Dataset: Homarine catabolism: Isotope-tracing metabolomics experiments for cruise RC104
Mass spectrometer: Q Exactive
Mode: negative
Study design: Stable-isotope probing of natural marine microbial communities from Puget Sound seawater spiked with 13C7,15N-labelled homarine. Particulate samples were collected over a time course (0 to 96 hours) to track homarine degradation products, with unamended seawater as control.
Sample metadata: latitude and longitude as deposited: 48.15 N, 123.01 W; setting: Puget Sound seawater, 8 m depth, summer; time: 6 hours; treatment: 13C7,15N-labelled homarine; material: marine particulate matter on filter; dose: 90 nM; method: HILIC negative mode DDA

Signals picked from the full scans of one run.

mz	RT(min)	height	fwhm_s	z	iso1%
98.9326	0.06	2.8e4	11	-	-
96.9344	0.08	6.8e4	12	-	-
114.9006	0.08	3.7e4	12	-	-
143.9146	0.08	3.7e4	20	-	-
61.0139	0.12	2.4e4	16	-	-
66.0085	0.15	4.3e4	17	-	-
100.9980	0.15	1.6e4	7	-	-
94.0034	0.15	1.6e4	41	-	-
212.0176	0.17	4.1e4	31	-	-
123.9009	0.19	4.5e4	12	-	-
246.9296	0.21	1.8e4	18	-	-
128.0340	0.24	1.3e4	23	-	-
212.2370	0.26	1.9e4	62	-	-
61.0170	0.35	5.7e4	20	-	-
260.8796	0.35	1.3e4	9	-	-
211.9114	0.37	1.2e4	12	-	-
61.0365	0.39	1.4e4	9	-	-
61.0036	0.41	1.6e4	17	-	-
116.0341	0.41	1.3e4	34	-	-
156.9956	0.44	1.5e4	15	-	-
157.0861	0.44	1.3e4	16	-	-
211.2806	0.46	4.8e4	23	-	-
377.9828	0.51	1.3e4	58	-	-
61.0171	0.55	5.9e4	4	-	-
292.1919	0.55	2.8e4	101	-	-
160.0142	0.55	1.3e4	8	-	-
211.9113	0.57	1.7e4	11	-	-
69.0082	0.57	1.5e4	12	-	-
220.8866	0.57	1.5e4	27	-	-
131.0352	0.59	5.6e4	11	-	-
61.0167	0.59	5.3e4	7	-	-
211.2803	0.59	4.8e4	7	-	-
95.9845	0.59	2.0e4	24	-	-
162.0777	0.59	1.4e4	12	-	-
202.0729	0.59	1.3e4	18	-	-
146.0543	0.59	1.3e4	8	-	-
61.0201	0.59	1.2e4	28	-	-
416.8419	0.62	3.1e4	55	-	-
98.0347	0.62	1.3e4	15	-	-
139.9745	0.64	3.5e4	63	-	-
166.0613	0.64	1.5e4	15	-	-
164.0457	0.64	1.3e4	12	-	-
160.9485	0.66	2.4e4	87	-	-
94.9917	0.66	1.6e4	18	-	-
87.0075	0.68	1.4e4	21	-	-
211.2805	0.71	4.9e4	21	-	-
116.9584	0.71	3.5e4	112	-	-
212.1332	0.71	2.8e4	46	-	-
133.0590	0.71	1.4e4	19	-	-
61.0040	0.74	1.2e4	25	-	-
204.9127	0.83	8.6e4	90	-	-
61.0168	0.83	6.7e4	22	-	-
61.0361	0.83	4.0e4	15	-	-
379.8812	0.86	1.3e4	28	-	-
61.9980	0.88	2.7e4	16	-	-
149.0598	0.88	1.3e4	55	-	-
166.9566	0.90	7.1e4	112	-	-
159.0667	0.90	3.9e4	12	-	-
182.9306	0.90	2.6e4	29	-	-
222.1575	0.90	1.5e4	42	-	-
145.9826	0.90	1.4e4	14	-	-
135.0347	0.90	1.2e4	15	-	-
141.0003	0.92	7.8e4	15	-	-
244.9056	0.94	6.6e4	82	-	-
129.0910	0.96	2.8e4	21	-	-
248.9731	0.96	1.8e4	53	-	-
268.9244	0.99	1.8e4	54	-	-
212.1232	0.99	1.8e4	42	-	-
131.0352	1.01	4.2e4	15	-	-
108.0192	1.01	3.1e4	10	-	-
66.0085	1.01	2.6e4	8	-	-
84.0272	1.01	1.9e4	48	-	-
84.0192	1.01	1.8e4	7	-	-
162.0776	1.01	1.6e4	13	-	-
61.0041	1.01	1.6e4	17	-	-
211.9119	1.01	1.5e4	23	-	-
135.0302	1.01	1.3e4	28	-	-
121.0284	1.03	2.8e4	21	-	-
61.0169	1.06	5.2e4	12	-	-
61.0361	1.08	4.4e4	7	-	-
262.9074	1.08	1.4e4	22	-	-
456.8344	1.08	1.3e4	42	-	-
141.0004	1.10	7.5e4	14	-	-
506.8316	1.10	1.5e4	37	-	-
294.9035	1.12	9.5e4	76	-	-
80.0105	1.12	8.5e4	151	-	-
144.9745	1.12	7.2e4	113	-	-
211.2806	1.12	5.2e4	10	-	-
310.8776	1.12	4.7e4	70	-	-
145.9697	1.12	1.8e4	13	-	-
440.8603	1.12	1.7e4	59	-	-
89.0133	1.14	1.4e4	29	-	-
246.9296	1.14	1.4e4	34	-	-
350.8701	1.16	3.5e4	62	-	-
94.0034	1.16	1.7e4	23	-	-
98.0347	1.16	1.6e4	22	-	-
139.0503	1.16	1.5e4	12	-	-
115.0502	1.16	1.5e4	27	-	-
61.0170	1.18	4.8e4	8	-	-
107.9329	1.18	2.7e4	50	-	-
297.1529	1.18	1.6e4	13	-	-
135.0348	1.18	1.3e4	76	-	-
400.8677	1.20	4.9e4	67	-	-
165.0400	1.20	2.7e4	12	-	-
212.0253	1.20	1.9e4	28	-	-
190.0727	1.20	1.5e4	17	-	-
125.8992	1.23	3.3e4	56	-	-
114.9006	1.23	2.0e4	32	-	-
95.0602	1.25	1.4e4	8	-	-
162.0776	1.27	2.4e4	12	-	-
200.0935	1.27	2.3e4	10	-	-
216.0885	1.27	1.9e4	12	-	-
185.0826	1.27	1.7e4	12	-	-
94.0286	1.27	1.5e4	22	-	-
65.0133	1.29	1.0e5	6	-	-
141.0003	1.29	8.6e4	13	-	-
99.0188	1.29	8.3e4	6	-	-
133.0509	1.29	7.4e4	5	-	-
68.0129	1.29	7.3e4	8	-	-
107.0239	1.29	6.7e4	6	-	-
124.0505	1.29	6.7e4	10	-	-
110.0348	1.29	6.5e4	9	-	-
130.0400	1.29	6.4e4	8	-	-
76.9868	1.29	6.3e4	6	-	-
122.0349	1.29	6.2e4	6	-	-
163.0617	1.29	6.2e4	8	-	-
131.0352	1.29	5.6e4	8	-	-
159.0667	1.29	4.7e4	20	-	-
157.0510	1.29	4.6e4	10	-	-
147.0666	1.29	4.3e4	21	-	-
186.0778	1.29	4.3e4	16	-	-
134.0713	1.29	3.3e4	15	-	-
175.0618	1.29	3.1e4	6	-	-
146.0714	1.29	3.1e4	6	-	-
144.0557	1.29	3.1e4	8	-	-
173.0825	1.29	3.0e4	17	-	-
66.0085	1.29	3.0e4	8	-	-
177.0774	1.29	2.9e4	10	-	-
149.0459	1.29	2.6e4	20	-	-
110.0429	1.29	2.4e4	6	-	-
173.0461	1.29	2.3e4	13	-	-
119.0603	1.29	2.2e4	9	-	-
164.0457	1.29	1.9e4	35	-	-
503.2531	1.29	1.8e4	20	-	-
225.0889	1.29	1.8e4	19	-	-
187.0618	1.29	1.8e4	12	-	-
84.0191	1.29	1.8e4	12	-	-
69.0082	1.29	1.8e4	16	-	-
127.0501	1.29	1.7e4	45	-	-
108.0385	1.29	1.7e4	21	-	-
183.0670	1.29	1.5e4	19	-	-
133.0590	1.29	1.4e4	23	-	-
158.0463	1.29	1.3e4	17	-	-
426.9677	1.32	2.6e4	21	-	-
212.1237	1.32	2.3e4	16	-	-
107.0368	1.32	2.0e4	17	-	-
146.0350	1.32	1.8e4	25	-	-
211.0666	1.32	1.5e4	10	-	-
96.9871	1.32	1.4e4	14	-	-
120.0192	1.32	1.3e4	16	-	-
298.9429	1.33	1.1e5	12	-	-
334.8962	1.33	6.7e4	67	-	-
415.0571	1.33	2.2e4	15	-	-
212.0262	1.33	2.0e4	20	-	-
401.0272	1.33	1.7e4	25	-	-
113.0345	1.33	1.5e4	23	-	-
212.3618	1.33	1.4e4	12	-	-
211.2802	1.35	4.4e4	9	-	-
443.0886	1.35	1.6e4	29	-	-
312.9729	1.35	1.5e4	13	-	-
365.0604	1.38	1.1e5	17	-	-
61.0169	1.38	5.8e4	6	-	-
362.9697	1.38	3.8e4	16	-	-
318.9797	1.38	3.1e4	15	-	-
395.0707	1.38	1.8e4	22	-	-
211.9117	1.38	1.5e4	9	-	-
479.0697	1.38	1.5e4	25	-	-
379.0759	1.40	3.2e4	17	-	-
331.0586	1.40	1.7e4	25	-	-
315.0638	1.42	9.1e4	13	-	-
287.0325	1.42	7.3e4	11	-	-
445.2111	1.42	3.8e4	21	-	-
352.0481	1.42	1.7e4	13	-	-
353.0099	1.42	1.7e4	13	-	-
387.1694	1.45	8.5e4	12	1	21
61.0359	1.45	4.3e4	12	-	-
277.1445	1.45	4.2e4	32	-	-
227.2012	1.45	3.7e4	33	-	-
141.0004	1.47	8.0e4	21	-	-
429.0727	1.47	4.8e4	21	-	-
251.0510	1.47	2.4e4	20	-	-
212.1231	1.47	1.6e4	30	-	-
136.8620	1.47	1.4e4	37	-	-
366.0636	1.47	1.3e4	17	-	-
317.2121	1.49	4.3e4	18	1	27
249.1859	1.49	1.7e4	9	-	-
212.8753	1.49	1.6e4	11	-	-
61.0057	1.49	1.4e4	61	-	-
123.9009	1.51	6.7e4	152	-	-
105.9347	1.51	6.2e4	119	-	-
